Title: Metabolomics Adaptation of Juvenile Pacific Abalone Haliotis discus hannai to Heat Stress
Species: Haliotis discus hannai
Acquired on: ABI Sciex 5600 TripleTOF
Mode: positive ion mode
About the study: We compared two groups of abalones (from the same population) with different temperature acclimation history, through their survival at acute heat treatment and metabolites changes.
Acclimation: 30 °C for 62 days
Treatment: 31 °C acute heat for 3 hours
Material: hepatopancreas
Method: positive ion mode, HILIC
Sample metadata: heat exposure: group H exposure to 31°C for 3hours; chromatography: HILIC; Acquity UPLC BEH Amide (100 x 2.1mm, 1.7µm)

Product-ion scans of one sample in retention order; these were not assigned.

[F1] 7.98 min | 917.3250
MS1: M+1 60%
10-100%: 86.097	184.073	186.078	187.109	188.093	201.127	204.090	211.099	235.081	258.106	354.176	364.141	381.130	400.202	418.120	446.169	462.145	513.291	557.194	570.239	703.326	738.798	822.045	832.627	836.276	862.796	887.255	899.229

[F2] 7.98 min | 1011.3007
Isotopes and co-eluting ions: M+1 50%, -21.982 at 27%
10-100%: 188.093	204.090	288.116	602.171	638.103	711.287	770.603	771.313	790.290	804.321	815.635	821.989	857.739	860.387	862.111	862.334	862.767	902.392	907.862	909.337	917.129	917.308	917.419	917.861	962.751	967.260	994.312	994.551

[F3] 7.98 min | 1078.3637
10-100%: 168.064	187.917	219.087	339.102	421.142	479.190	539.122	557.167	578.193	663.186	694.807	701.189	719.217	768.342	843.395	882.331	902.675	916.240	917.023	917.376	917.908	971.416	1010.953	1011.087	1011.293	1011.467	1011.615	1011.722

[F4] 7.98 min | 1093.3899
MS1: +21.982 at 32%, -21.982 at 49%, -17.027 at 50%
10-100%: 168.067	204.078	232.121	259.094	339.089	348.127	380.154	557.144	680.157	742.450	857.348	902.350	914.195	917.385	997.989	1011.838	1013.309	1048.406	1077.802	1078.125	1078.342	1078.472	1078.716	1078.855	1079.109	1079.353	1087.642	1089.956

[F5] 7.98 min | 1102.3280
10-100%: 219.050	1084.359	1093.392	1102.313
0-10%: 323.076	462.154	556.183	735.243	902.375	917.367	944.369	951.222	955.622	957.330	958.082	961.395	972.415	1006.437	1075.354	1078.089	1078.448	1078.808	1084.239	1090.383	1091.330	1092.978	1093.898	1095.237

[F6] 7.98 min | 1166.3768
10-100%: 85.091	100.115	523.217	613.162	629.196	916.933	989.289	1005.345	1011.230	1047.428	1078.712	1084.410	1086.424	1093.415	1093.750	1101.977	1102.192	1102.336	1102.486	1102.621	1102.999	1104.442	1130.952	1143.491	1148.282	1148.453	1149.329	1155.106

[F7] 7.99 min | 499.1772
10-100%: 71.053	144.071	145.137	147.123	184.136	192.115	196.083	202.061	207.072	208.098	225.133	226.100	244.206	259.137	323.141	325.142	332.202	336.248	337.215	341.245	343.176	344.315	354.240	436.333	453.345	454.354	481.201	482.206

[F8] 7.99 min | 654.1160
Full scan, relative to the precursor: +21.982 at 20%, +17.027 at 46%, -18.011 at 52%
10-100%: 88.080	102.091	258.102	284.049	302.046	316.114	453.052	454.315	455.160	460.066	464.147	464.280	470.051	473.250	475.024	478.074	481.194	490.178	493.298	496.073	496.214	496.787	499.170	583.035	584.203	601.075	636.191	637.070

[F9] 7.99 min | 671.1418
10-100%: 284.047	302.050	460.063	478.083	654.094
0-10%: 102.093	144.106	274.084	275.120	317.137	325.112	478.338	478.741	479.230	484.121	487.758	498.172	499.265	504.235	525.222	558.136	596.011	627.220	653.067	653.264	653.372	654.209	654.392

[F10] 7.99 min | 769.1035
10-100%: 70.068	262.061	284.039	478.080	554.100	570.256	575.200	584.267	606.233	612.244	613.093	619.193	619.746	622.962	625.342	627.213	645.054	652.155	652.837	653.253	654.109	660.189	662.245	664.207	667.721	671.080	671.292	752.115

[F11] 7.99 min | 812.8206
10-100%: 115.041	186.069	188.095	201.119	204.084	213.117	240.132	283.102	297.149	302.136	323.106	334.141	380.151	650.742	653.965	670.989	671.335	733.213	768.720	768.876	769.016	769.160	769.320	769.429	769.690	773.281	804.827	806.690

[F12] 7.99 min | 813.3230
10-100%: 70.068	168.067	169.098	170.090	188.087	189.094	204.088	217.084	380.151	407.181	508.158	529.582	607.167	627.237	670.684	671.259	686.243	705.318	726.266	745.240	746.296	756.670	769.137	769.332	773.234	795.236	804.193	807.029

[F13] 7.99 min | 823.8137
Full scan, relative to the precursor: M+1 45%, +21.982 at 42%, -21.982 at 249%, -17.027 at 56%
10-100%: 184.077	188.093	197.104	200.053	204.086	334.144	364.120	483.231	521.233	523.124	525.202	533.184	642.156	715.235	764.292	764.786	779.790	802.302	806.251	806.682	806.969	807.413	812.704	812.884	813.033	813.365	813.702	814.829

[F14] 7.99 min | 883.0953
10-100%: 138.053	184.081	204.094	205.079	232.074	323.179	345.113	350.149	354.176	440.152	471.271	534.216	575.210	579.254	605.299	633.284	634.275	686.254	744.163	764.238	764.766	770.712	797.318	797.552	813.057	813.309	823.819	824.375

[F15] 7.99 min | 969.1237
10-100%: 187.082	188.112	204.090	273.145	274.131	317.142	323.136	449.172	451.140	627.252	633.245	638.255	639.250	653.232	655.255	700.244	715.242	745.405	768.852	786.333	796.334	799.236	813.313	813.858	816.309	883.074	883.274	883.429

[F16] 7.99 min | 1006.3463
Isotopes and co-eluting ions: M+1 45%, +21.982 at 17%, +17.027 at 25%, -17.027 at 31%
10-100%: 126.061	161.041	188.093	305.084	323.098	325.107	467.140	485.139	487.147	503.156	647.198	649.230	665.189	809.238	811.242	969.293	969.451	1006.356
0-10%: 163.064	289.080	501.185	515.158	613.176	629.203	664.294	773.270	810.822	824.170

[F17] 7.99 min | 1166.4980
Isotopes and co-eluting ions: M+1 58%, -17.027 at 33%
10-100%: 100.113	204.082	284.165	325.120	467.113	485.126	487.140	629.175	647.176	649.194	663.233	665.203	719.254	809.194	825.215	852.339	882.664	883.161	883.374	885.297	925.669	969.398	1004.293	1005.937	1006.138	1006.374	1148.429	1166.491

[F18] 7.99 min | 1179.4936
10-100%: 188.100	301.065	876.912	953.876	962.153	964.626	965.185	966.395	968.834	969.149	969.394	969.718	976.359	985.257	1006.223	1006.405	1006.789	1117.754	1148.462	1160.873	1161.385	1162.343	1166.333	1166.433	1166.861	1167.010	1171.185	1175.281

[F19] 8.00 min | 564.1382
10-100%: 58.068	102.096	103.096	111.050	159.032	177.044	178.102	275.130	289.062	311.113	317.063	335.062	389.169
0-10%: 70.070	84.047	104.072	131.044	168.066	188.099	195.054	213.082	214.068	221.093	222.099	259.121	276.133	312.103	331.192

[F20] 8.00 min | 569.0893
10-100%: 102.094	157.096	159.043	173.091	177.032	204.088	311.108	313.114	373.824	374.751	375.048	388.178	391.154	409.169	417.009	420.215	421.085	423.173	425.234	455.200	485.316	489.218	500.195	551.078	551.197	551.342	564.209	569.093

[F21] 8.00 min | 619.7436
10-100%: 60.045	86.100	100.119	129.104	171.076	184.069	204.078	311.088	407.145	440.153	440.282	446.265	454.214	456.655	462.690	464.312	468.411	470.220	473.189	476.260	482.367	484.202	487.554	491.216	551.082	569.050	569.288	613.261

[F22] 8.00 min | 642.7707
10-100%: 102.093	127.039	186.052	189.087	195.076	275.133	279.116	311.093	371.145	389.153	398.150	407.145	409.144	410.706	414.067	421.132	431.180	434.668	443.671	450.099	464.196	498.186	576.243	597.398	599.258	619.740	620.331	625.213

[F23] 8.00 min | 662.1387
10-100%: 113.027	114.057	141.021	159.036	161.082	178.068	187.029	201.094	204.094	229.040	247.037	257.024	272.115	275.042	299.028	416.146	433.064	483.158	487.194	488.259	492.753	495.767	498.173	618.198	642.264	642.599	642.759	643.244

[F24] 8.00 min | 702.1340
10-100%: 140.035	141.021	184.064	186.088	192.051	223.084	228.061	317.048	332.059	333.030	350.074	368.081	503.302	508.087	522.119	526.096	528.018	528.257	536.073	540.275	542.221	548.979	554.114	661.795	662.210	662.409	662.684	666.125

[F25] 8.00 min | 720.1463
10-100%: 70.069	145.048	169.084	175.089	187.104	204.086	218.071	317.043	333.046	349.130	370.168	462.717	467.211	474.101	484.710	490.288	500.878	501.765	573.258	574.284	619.796	648.096	697.266	698.291	701.916	702.098	702.325	711.310

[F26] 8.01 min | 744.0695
10-100%: 130.084	247.127	337.156	344.219	387.176	409.189	489.044	498.176	539.273	542.237	569.083	572.202	577.272	578.843	586.210	586.336	591.618	594.277	595.686	595.984	620.300	695.412	696.424	711.295	719.825	720.349	722.244	738.322

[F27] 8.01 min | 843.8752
10-100%: 70.068	101.075	169.102	176.121	188.093	204.080	325.115	395.175	435.117	449.113	485.143	646.666	661.180	662.362	663.270	665.107	720.262	722.240	735.225	739.327	743.758	743.965	744.183	744.364	751.300	772.341	798.062	808.381

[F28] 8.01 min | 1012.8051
10-100%: 155.067	175.125	201.084	204.088	437.148	676.754	720.277	746.670	766.222	768.001	768.834	770.807	771.365	772.224	810.284	814.297	815.729	818.384	843.388	843.645	843.747	843.898	844.074	844.356	939.842	990.489	994.819	1012.819

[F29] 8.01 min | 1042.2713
10-100%: 128.072	175.115	188.087	204.088	222.097	229.119	285.142	366.151	367.141	426.188	489.181	513.205	521.217	528.196	529.191	587.234	588.232	674.241	675.238	733.290	734.257	814.329	820.303	821.305	843.629	878.321	1012.909	1013.450

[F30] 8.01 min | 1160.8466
10-100%: 188.097	204.086	218.103	506.200	702.329	723.279	723.747	724.318	741.269	855.334	914.915	918.753	921.425	922.377	923.239	923.931	931.812	940.406	942.312	958.358	959.267	995.373	1012.761	1013.101	1013.226	1042.374	1042.764	1160.861

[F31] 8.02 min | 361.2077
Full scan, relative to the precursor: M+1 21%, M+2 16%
10-100%: 70.070	72.084	82.069	83.087	88.114	98.982	100.085	102.897	105.040	111.043	114.093	116.085	117.104	126.092	130.103	182.124	198.161	199.106	215.105	226.119	226.929	227.156	228.169	232.115	237.819	240.998	243.097	361.211

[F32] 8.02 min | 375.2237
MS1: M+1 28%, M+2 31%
10-100%: 84.084	86.066	98.060	100.079	110.057	111.043	112.045	113.055	114.092	115.061	116.071	117.106	126.064	128.077	130.090	132.069	138.061	160.063	168.065	169.085	170.156	171.162	183.115	184.073	185.039	196.129	198.147	375.227

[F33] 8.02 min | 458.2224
10-100%: 114.092	196.133	214.154	440.317	458.223
0-10%: 110.059	112.080	129.105	157.050	175.113	184.075	197.098	199.080	204.058	210.169	219.079	228.169	242.136	245.182	323.187	327.221	329.192	330.263	337.208	375.214	423.291	441.323	449.214

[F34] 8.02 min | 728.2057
10-100%: 70.069	204.092	217.039	227.100	245.189	271.070	295.147	369.090	440.261	441.291	458.214	477.199	492.203	498.204	499.211	500.223	510.185	511.780	512.148	513.147	529.996	533.719	541.239	662.278	710.182	719.330	720.265	728.195

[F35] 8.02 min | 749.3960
10-100%: 126.054	184.075	188.108	204.090	209.079	266.043	316.149	366.153	369.146	442.183	569.146	570.179	572.221	586.158	587.663	592.787	600.954	604.705	608.314	610.135	627.326	628.724	629.048	632.263	634.314	634.732	727.790	728.282

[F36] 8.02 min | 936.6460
10-100%: 120.059	159.043	175.095	206.096	367.121	486.214	523.172	683.768	684.798	692.675	697.254	705.303	705.777	706.240	707.290	708.075	711.310	711.864	716.863	718.034	718.802	728.362	740.235	747.279	749.259	749.393	749.701	927.294

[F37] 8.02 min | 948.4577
10-100%: 70.063	163.070	175.113	204.100	251.111	295.099	325.115	427.142	487.162	589.166	745.260	745.732	747.291	749.309	749.655	749.805	775.342	781.235	866.851	930.241	931.223	936.277	936.419	936.638	936.767	936.935	937.154	939.901

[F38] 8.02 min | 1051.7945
10-100%: 175.121	204.092	232.117	258.102	343.125	462.160	749.382	775.319	783.046	809.839	843.709	847.223	847.943	850.339	862.396	863.073	865.329	866.383	873.454	874.326	888.888	890.435	936.277	936.677	948.165	948.416	948.758	948.965

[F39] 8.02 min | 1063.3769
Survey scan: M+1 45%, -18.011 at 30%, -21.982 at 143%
10-100%: 175.119	270.111	844.289	884.720	885.243	885.832	886.815	887.406	890.347	891.102	893.011	897.451	899.760	907.626	912.526	914.102	916.755	936.393	936.612	945.385	948.135	948.429	975.288	1046.437	1051.361	1051.530	1051.771	1051.890

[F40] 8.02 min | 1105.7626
10-100%: 201.127	204.078	910.197	910.969	918.424	921.292	921.714	922.474	922.867	926.400	931.420	932.141	936.174	936.376	936.608	938.144	939.612	943.303	948.446	949.416	950.260	957.078	958.391	963.161	992.815	1063.384	1063.759	1063.943

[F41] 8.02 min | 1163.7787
10-100%: 175.119	229.119	375.132	446.163	505.188	648.249	723.266	748.301	1023.206	1024.690	1025.487	1026.823	1028.459	1029.405	1031.918	1032.794	1039.222	1063.118	1063.434	1063.736	1064.002	1067.291	1105.479	1105.745	1105.904	1106.086	1106.250	1106.409

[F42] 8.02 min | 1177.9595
10-100%: 175.121	188.089	214.093	303.138	862.177	936.384	936.625	943.363	1000.401	1004.116	1008.766	1015.355	1015.821	1051.380	1059.012	1061.373	1063.736	1105.526	1106.250	1143.359	1160.409	1163.331	1163.436	1163.997	1164.146	1164.304	1164.405	1177.947

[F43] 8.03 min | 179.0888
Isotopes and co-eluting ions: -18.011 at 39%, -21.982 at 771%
10-100%: 45.038	51.013	55.026	57.035	60.083	67.032	68.056	78.038	93.045	94.051	95.070	105.037	110.078	116.098	119.054	120.092	121.002	133.042	134.061	137.084	150.128	161.091

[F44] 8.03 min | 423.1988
10-100%: 70.065	72.083	83.065	84.046	85.030	86.104	96.041	97.033	100.022	110.074	113.073	115.077	129.092	149.016	187.096	202.067	211.138	237.163	241.153	249.159	256.135	260.303	273.078	277.150	299.129	317.152	393.263	405.187

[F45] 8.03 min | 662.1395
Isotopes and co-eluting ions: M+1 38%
10-100%: 113.027	129.105	141.016	159.029	177.041	187.071	188.095	229.032	247.041	257.035	271.045	275.037	293.055	299.042	317.052	343.132	363.048	423.207	425.137	432.237	433.064	436.190	444.141	444.686	451.071	461.146	547.166	644.120

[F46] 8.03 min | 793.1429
10-100%: 70.063	111.044	126.061	159.029	168.064	203.103	204.092	231.093	232.115	244.130	299.032	318.197	323.126	369.173	380.151	455.196	534.223	563.238	591.252	617.094	619.211	622.299	627.967	645.090	664.135	691.876	692.254	692.694

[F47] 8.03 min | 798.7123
10-100%: 70.070	116.071	152.069	181.096	185.045	186.082	211.093	232.081	244.130	323.141	380.157	407.176	452.218	477.196	534.223	563.241	591.242	692.010	692.679	737.348	781.675	784.262	787.342	788.360	792.829	792.987	793.201	793.363

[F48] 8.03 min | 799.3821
10-100%: 227.071	244.125	278.110	353.161	380.154	381.166	446.196	463.215	666.643	666.995	670.055	675.124	676.085	677.049	685.670	692.679	708.307	737.020	764.157	778.366	787.000	787.358	787.670	789.801	793.023	793.379	793.700	794.020

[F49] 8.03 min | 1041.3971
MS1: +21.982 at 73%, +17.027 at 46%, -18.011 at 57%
10-100%: 70.066	170.083	204.094	214.154	215.147	366.145	512.183	521.223	528.199	587.233	658.252	666.625	666.966	667.267	674.255	692.664	715.231	731.247	733.259	737.676	747.287	787.682	788.013	793.727	799.705	820.273	895.314	1023.377

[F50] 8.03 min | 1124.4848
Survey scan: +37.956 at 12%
10-100%: 102.093	175.115	204.088	412.187	488.162	562.261	650.269	793.692	831.294	978.384	1005.430	1041.456	1041.805	1080.503	1106.456
0-10%: 505.170	533.210	563.258	592.192	599.257	649.241	656.173	666.665	667.307	686.306	693.219	731.304	736.249

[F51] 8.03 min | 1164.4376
10-100%: 175.115	204.090	303.165	378.156	540.164	574.122	648.285	798.859	850.273	975.323	978.323	985.783	1005.439	1041.706	1054.416	1067.278	1082.324	1084.369	1087.077	1088.755	1106.442	1115.927	1120.340	1124.271	1124.464	1124.992	1146.373	1155.489
